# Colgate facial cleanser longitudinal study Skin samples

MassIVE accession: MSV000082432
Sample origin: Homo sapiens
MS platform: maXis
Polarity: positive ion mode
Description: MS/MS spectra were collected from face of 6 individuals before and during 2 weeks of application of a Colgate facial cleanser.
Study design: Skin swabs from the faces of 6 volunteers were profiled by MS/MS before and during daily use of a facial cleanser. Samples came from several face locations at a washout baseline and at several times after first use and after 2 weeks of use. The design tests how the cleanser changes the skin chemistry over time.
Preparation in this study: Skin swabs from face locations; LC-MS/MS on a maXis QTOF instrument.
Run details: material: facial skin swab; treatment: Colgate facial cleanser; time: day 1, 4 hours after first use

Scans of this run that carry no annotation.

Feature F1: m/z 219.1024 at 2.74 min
strong (>30%): 201.103 191.115 189.094 186.072 183.102 150.011 109.099
medium (5-30%): 175.086 159.076 158.077

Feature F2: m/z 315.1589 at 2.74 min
strong (>30%): 297.151 296.164 280.135 279.142 237.096 225.091 211.072 203.146 151.053 149.057

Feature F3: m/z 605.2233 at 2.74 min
strong (>30%): 605.229
medium (5-30%): 365.126 337.120 323.195 267.123 188.080 187.078 186.099 176.105 163.038

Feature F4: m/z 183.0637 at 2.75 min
strong (>30%): 183.060 123.077
medium (5-30%): 159.966 130.011 113.966 98.977

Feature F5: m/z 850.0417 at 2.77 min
strong (>30%): 808.007
medium (5-30%): 696.006 675.988 549.160 544.975 535.150 471.975 319.938 245.935 227.923

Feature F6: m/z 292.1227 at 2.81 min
strong (>30%): 292.127
medium (5-30%): 275.148 274.121 235.076 203.077 159.105 155.104 135.078 122.027 109.107

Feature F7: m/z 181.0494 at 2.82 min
strong (>30%): 181.052
medium (5-30%): 153.057 139.964

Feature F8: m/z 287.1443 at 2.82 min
strong (>30%): 287.148
medium (5-30%): 285.282 253.139 253.104 220.021 211.061 206.133 156.069 141.090 101.059

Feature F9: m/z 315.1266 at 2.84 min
strong (>30%): 261.135 253.148 239.167 159.066 150.062 149.059
medium (5-30%): 279.134 227.046 197.137 176.964

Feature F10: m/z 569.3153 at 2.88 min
strong (>30%): 569.319
medium (5-30%): 267.122 249.109
weak (<5%): 420.097 307.151 267.100 250.121 233.112 181.051 179.106

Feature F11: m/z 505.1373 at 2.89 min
strong (>30%): 311.180 267.168 267.146 225.062 210.139 209.160 191.131 181.064 175.022 133.114

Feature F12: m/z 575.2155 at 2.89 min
strong (>30%): 575.212
medium (5-30%): 443.176 442.216 288.055 271.007 249.110 194.106 173.059 167.065 159.109

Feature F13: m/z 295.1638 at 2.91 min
strong (>30%): 293.162 255.245 251.160 211.105 199.136 169.165 163.070 149.056 139.050 122.106

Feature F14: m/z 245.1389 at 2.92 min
strong (>30%): 245.142 126.105
medium (5-30%): 233.073 227.136 209.120 189.104 177.152 139.073 135.078 97.101

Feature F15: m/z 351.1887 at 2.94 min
strong (>30%): 349.209 349.171 327.171 308.186 305.085 230.150 223.173 205.089 167.072 157.129

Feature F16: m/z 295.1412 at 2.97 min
strong (>30%): 295.141 293.134 283.183 263.100 252.164 249.152 209.149 193.076 163.081 161.034

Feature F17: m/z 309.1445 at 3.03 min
strong (>30%): 309.148
medium (5-30%): 307.147 293.168 291.099 255.187 207.137 179.106 143.045 125.104 123.119

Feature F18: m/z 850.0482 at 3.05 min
strong (>30%): 807.998
medium (5-30%): 850.040 810.004 809.011 675.984 603.193 431.960 359.947 351.191 215.061

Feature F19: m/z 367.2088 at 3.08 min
strong (>30%): 367.214 365.197 365.135
medium (5-30%): 260.821 218.128 213.132 211.098 204.124 160.104 133.099

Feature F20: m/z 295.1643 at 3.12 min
strong (>30%): 279.114 277.155 276.168 273.109 255.233 251.111 237.216 219.207 177.113 139.049

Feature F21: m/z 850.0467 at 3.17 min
strong (>30%): 850.057 807.998
medium (5-30%): 808.992 675.974 605.223 543.973 496.278 472.935 431.939 411.932

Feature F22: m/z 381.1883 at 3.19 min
strong (>30%): 381.192 331.216 319.189 304.188 251.163 247.134 229.056 215.040 196.111 89.065

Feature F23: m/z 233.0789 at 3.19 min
strong (>30%): 233.076
medium (5-30%): 231.184 218.988 217.130 216.132 215.127 131.055

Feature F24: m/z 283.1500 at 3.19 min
strong (>30%): 283.152
medium (5-30%): 281.134 257.069 251.245 248.136 227.143 224.215 223.096 200.122 189.092

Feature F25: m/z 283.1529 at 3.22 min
strong (>30%): 283.149
medium (5-30%): 263.245 244.232 221.061 197.118 179.109 141.088 131.082 125.095 110.071

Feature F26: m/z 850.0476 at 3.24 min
strong (>30%): 850.045 807.997
medium (5-30%): 808.995 675.981 635.991 549.163 543.971 391.970 299.926 257.952

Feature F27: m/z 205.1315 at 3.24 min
strong (>30%): 205.129
medium (5-30%): 189.109 187.130 178.113 147.115

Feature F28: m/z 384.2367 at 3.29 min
strong (>30%): 384.236
medium (5-30%): 382.236 329.103 327.112 324.096 283.017 273.061 239.157 231.156 123.089

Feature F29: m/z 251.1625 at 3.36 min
strong (>30%): 251.161
medium (5-30%): 235.132 234.168 233.195 233.147 191.105 187.155 111.114

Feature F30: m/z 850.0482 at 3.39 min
strong (>30%): 850.052 807.997
medium (5-30%): 809.003 677.977 675.983 563.949 357.946 266.998 209.087 101.062

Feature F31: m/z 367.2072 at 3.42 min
strong (>30%): 367.213 365.194 365.138 251.126
medium (5-30%): 311.156 309.171 291.175 291.153 252.124 229.123

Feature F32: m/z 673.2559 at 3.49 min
strong (>30%): 181.050
medium (5-30%): 343.156 343.105 331.156 313.094 239.144 199.058 182.054 133.099
weak (<5%): 332.159

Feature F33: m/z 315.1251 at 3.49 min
strong (>30%): 149.060 107.050
medium (5-30%): 279.196 273.143 253.162 211.078 187.117 151.110 150.064 99.042

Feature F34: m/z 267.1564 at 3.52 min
strong (>30%): 267.156
medium (5-30%): 265.148 249.222 219.200 206.029 203.077 167.110 165.085 137.060 111.116

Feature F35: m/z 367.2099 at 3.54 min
strong (>30%): 365.188 365.133 200.031
medium (5-30%): 365.280 347.196 309.189 308.164 293.136 117.057 99.057

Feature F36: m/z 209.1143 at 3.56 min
strong (>30%): 209.111 161.135 151.117 135.083 99.050
medium (5-30%): 191.108 165.122 149.061 113.091 91.057

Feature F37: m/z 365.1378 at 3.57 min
strong (>30%): 365.139
medium (5-30%): 363.194 309.160 292.209 247.233 183.106 181.058 169.050 165.095 101.061

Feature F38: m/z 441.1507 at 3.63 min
strong (>30%): 293.214 289.182 281.158 264.234 237.153 225.079 175.051 149.094 116.076 87.050

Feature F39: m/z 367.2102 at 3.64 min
strong (>30%): 367.207 365.190 365.136
medium (5-30%): 349.202 335.228 334.210 322.236 249.123 243.140 177.131

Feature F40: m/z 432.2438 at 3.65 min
strong (>30%): 432.245 294.221 293.212
medium (5-30%): 430.219 237.166 221.130 211.235 195.102 147.117 110.107

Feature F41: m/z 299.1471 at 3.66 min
strong (>30%): 299.149 107.049
medium (5-30%): 283.173 282.162 275.264 261.102 219.099 127.082 105.067 95.044

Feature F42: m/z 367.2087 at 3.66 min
strong (>30%): 367.203 365.201 365.150
medium (5-30%): 309.170 281.143 206.099 151.042 127.071 125.060 119.082

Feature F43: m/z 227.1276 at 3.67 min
strong (>30%): 227.130
medium (5-30%): 209.114 167.068 164.118 163.110 151.110 149.058 141.050 127.113 126.062

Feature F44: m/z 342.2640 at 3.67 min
strong (>30%): 342.261
medium (5-30%): 327.169 291.170 289.184 199.058 163.087 163.071 137.101
weak (<5%): 119.049 99.039

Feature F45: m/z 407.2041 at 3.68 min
strong (>30%): 369.228 345.207 293.120 251.119 211.089
medium (5-30%): 405.220 261.186 163.016 159.095 91.058

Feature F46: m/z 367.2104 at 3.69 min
strong (>30%): 367.205 365.215 365.187 365.131
medium (5-30%): 351.217 293.218 183.103 161.129 119.084 96.053

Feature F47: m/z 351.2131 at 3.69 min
strong (>30%): 351.214 349.168
medium (5-30%): 349.202 250.151 211.132 209.118 167.073 147.116 121.062 99.048

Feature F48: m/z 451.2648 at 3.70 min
strong (>30%): 451.266
medium (5-30%): 449.246 411.118 225.151 211.067 189.113 167.144 139.116 139.050 133.087

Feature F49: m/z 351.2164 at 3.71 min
strong (>30%): 349.218 349.173 332.121 301.162 277.200 206.114 205.156 158.106 114.099 109.102

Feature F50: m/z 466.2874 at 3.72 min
strong (>30%): 466.285
medium (5-30%): 464.269 447.245 431.194 420.270 267.084 177.109 137.055 90.054 87.046

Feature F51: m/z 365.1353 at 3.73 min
strong (>30%): 365.131 363.222 347.206
medium (5-30%): 363.184 327.236 292.213 233.134 206.139 175.086 167.078

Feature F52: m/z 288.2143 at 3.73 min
strong (>30%): 288.212
medium (5-30%): 286.194 270.219 269.134 257.147 231.149 199.097 184.164 171.071 110.070

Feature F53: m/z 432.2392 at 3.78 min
strong (>30%): 432.238
medium (5-30%): 368.233 327.210 304.118 268.104 246.226 242.125 240.113 209.084 138.131

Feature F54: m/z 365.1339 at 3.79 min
strong (>30%): 365.134
medium (5-30%): 363.203 331.161 328.222 197.091 167.073 161.090 150.062 141.089 95.087

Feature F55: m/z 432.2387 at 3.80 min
strong (>30%): 432.236 396.221 304.113 240.100
medium (5-30%): 430.325 258.116 230.090 218.008 156.079 109.059

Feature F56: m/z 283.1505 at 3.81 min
strong (>30%): 283.149 281.172
medium (5-30%): 254.038 245.204 233.076 221.097 177.153 141.082 99.047 97.108

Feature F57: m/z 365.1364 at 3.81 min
strong (>30%): 365.136 363.216 301.143 289.246 270.225 195.102 139.075 107.081 89.062
medium (5-30%): 115.078

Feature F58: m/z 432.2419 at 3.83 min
strong (>30%): 432.245 414.219 304.141 240.107
medium (5-30%): 416.217 352.226 304.247 293.213 258.144 127.070

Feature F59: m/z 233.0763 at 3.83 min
strong (>30%): 168.944

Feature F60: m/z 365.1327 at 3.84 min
strong (>30%): 365.137
medium (5-30%): 363.164 278.175 267.161 211.151 167.069 156.104 113.063 109.102 107.074

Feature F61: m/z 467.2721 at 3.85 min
strong (>30%): 467.273 465.238
medium (5-30%): 465.267 464.296 267.159 233.192 191.085 182.054 139.050 95.049

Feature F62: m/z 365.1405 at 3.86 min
strong (>30%): 363.206 312.239 263.162 241.134 209.060 203.103 169.061 164.085 134.105 99.050

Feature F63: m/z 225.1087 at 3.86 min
strong (>30%): 225.112
medium (5-30%): 212.939 208.139 191.110 185.093 171.096 134.013 107.087 101.077

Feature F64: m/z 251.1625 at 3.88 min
strong (>30%): 222.120 202.095 195.087 179.113 173.091 168.993 95.087

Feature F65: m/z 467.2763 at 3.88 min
strong (>30%): 467.280
medium (5-30%): 465.318 465.263 449.264 449.221 405.257 252.177 237.123 139.052 121.048

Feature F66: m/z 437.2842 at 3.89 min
strong (>30%): 437.287
medium (5-30%): 435.269 435.217 344.141 244.220 234.082 225.109 223.102 156.109 141.095

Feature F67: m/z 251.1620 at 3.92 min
strong (>30%): 249.143 233.188 192.145 137.057 93.068

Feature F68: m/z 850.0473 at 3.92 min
strong (>30%): 850.048 808.000
medium (5-30%): 809.011 675.978 543.944 451.957 431.940 348.978 207.061
weak (<5%): 695.988

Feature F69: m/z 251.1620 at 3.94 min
strong (>30%): 251.161
medium (5-30%): 123.078
weak (<5%): 225.178 215.115 202.113 200.096 177.092 175.112 161.061 111.077

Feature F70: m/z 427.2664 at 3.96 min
strong (>30%): 427.268
medium (5-30%): 425.285 135.112 127.114
weak (<5%): 425.250 364.300 316.184 296.201 123.083 113.073

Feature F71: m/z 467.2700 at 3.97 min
strong (>30%): 467.267 465.271 465.242
medium (5-30%): 402.284 265.132 265.102 249.116 231.156 220.074 204.078

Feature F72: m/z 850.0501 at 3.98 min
strong (>30%): 850.045 808.004
medium (5-30%): 809.009 676.002 655.976 359.951 319.926 299.926 175.986 133.108

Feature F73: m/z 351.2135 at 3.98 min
strong (>30%): 351.208
medium (5-30%): 335.300 333.208 282.074 264.072 263.127 209.075 127.100 127.080 109.072

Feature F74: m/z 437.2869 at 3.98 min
strong (>30%): 437.290
medium (5-30%): 435.278 435.224 421.226 363.181 313.234 245.070 235.085 123.085
weak (<5%): 373.140

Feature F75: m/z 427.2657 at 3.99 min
strong (>30%): 425.234 425.145 411.239 373.244 368.145 351.179 250.059 178.095 159.095 107.053

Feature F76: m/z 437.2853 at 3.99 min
strong (>30%): 437.282
medium (5-30%): 435.267 435.235 420.286 334.205 216.062 207.145 200.120 179.076 167.109

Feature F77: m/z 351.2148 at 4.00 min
strong (>30%): 349.199 231.188
medium (5-30%): 310.275 261.187 247.089 215.199 146.053 123.111 123.038 107.099

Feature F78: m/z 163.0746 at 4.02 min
strong (>30%): 163.075 105.032

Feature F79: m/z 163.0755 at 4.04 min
strong (>30%): 163.078
medium (5-30%): 105.031

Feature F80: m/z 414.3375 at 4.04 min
strong (>30%): 412.312 297.094 266.126 245.156 209.159 191.079 181.042 169.090 143.109 93.068

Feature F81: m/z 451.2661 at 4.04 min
strong (>30%): 451.265 377.193 335.181
medium (5-30%): 449.269 432.251 413.258 393.230 378.196 209.071 139.051

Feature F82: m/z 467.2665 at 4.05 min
strong (>30%): 467.260 251.119
medium (5-30%): 465.272 449.252 331.072 265.140 212.134 212.059 193.123 189.114

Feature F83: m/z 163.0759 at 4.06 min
strong (>30%): 163.077
medium (5-30%): 131.061 131.048 121.070 105.034

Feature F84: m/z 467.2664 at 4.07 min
strong (>30%): 467.268 465.261
medium (5-30%): 357.132 351.177 307.089 293.135 265.141 252.133 251.118 139.056

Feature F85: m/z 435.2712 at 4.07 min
strong (>30%): 435.271
medium (5-30%): 433.258 417.268 401.216 296.151 291.198 231.128 227.122 199.108 167.070

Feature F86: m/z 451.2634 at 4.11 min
strong (>30%): 449.243 433.297 394.216 393.244 335.172 309.142 293.195 251.137 209.081 119.091

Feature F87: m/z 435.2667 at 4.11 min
strong (>30%): 435.261
medium (5-30%): 433.249 377.236 375.228 362.190 319.159 319.136 294.214 293.168 253.147

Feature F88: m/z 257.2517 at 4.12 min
strong (>30%): 240.140 239.122 230.176 217.997 213.215 212.201 188.184 163.072 103.074 89.067

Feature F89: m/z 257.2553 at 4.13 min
strong (>30%): 257.251 212.194 163.076
medium (5-30%): 241.134 240.165 239.132 237.218 195.171 117.093 105.030

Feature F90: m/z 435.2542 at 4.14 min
strong (>30%): 435.259 433.251
medium (5-30%): 433.182 235.088 213.045 203.065 194.153 165.083 161.060 93.067

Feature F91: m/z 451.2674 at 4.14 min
strong (>30%): 451.266 449.251 309.170 251.131
medium (5-30%): 449.301 273.150 181.050 167.077 130.046 107.088

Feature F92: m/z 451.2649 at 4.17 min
strong (>30%): 451.268 449.261
medium (5-30%): 449.181 434.210 433.238 309.175 293.199 264.060 235.099 159.082

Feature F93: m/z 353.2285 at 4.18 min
strong (>30%): 353.228
medium (5-30%): 351.210
weak (<5%): 335.184 334.194 333.211 271.165 255.093 253.168 166.124 165.125

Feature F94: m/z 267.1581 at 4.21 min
strong (>30%): 265.141 263.060 249.184 249.149 205.116 169.082 125.129 112.959 96.042 85.105

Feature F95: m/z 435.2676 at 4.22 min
strong (>30%): 435.273
medium (5-30%): 433.249 433.220 417.264 333.168 332.152 233.115 133.026 125.103 102.058

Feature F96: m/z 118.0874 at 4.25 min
strong (>30%): 118.089
medium (5-30%): 118.124

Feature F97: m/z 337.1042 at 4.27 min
strong (>30%): 337.106
medium (5-30%): 335.194 335.175 320.195 176.070 152.072 149.055
weak (<5%): 335.288 181.116 129.103

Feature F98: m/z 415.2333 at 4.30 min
strong (>30%): 415.230 251.132 230.102 227.125 211.134 177.052 171.100 169.082 125.095 117.072

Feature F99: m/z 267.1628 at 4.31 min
strong (>30%): 249.187 249.148 220.101 195.105 157.085 127.076 125.089 109.100 107.091 93.069

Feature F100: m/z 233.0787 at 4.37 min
strong (>30%): 233.081
medium (5-30%): 197.110 187.040 174.124 143.111 127.031 93.061
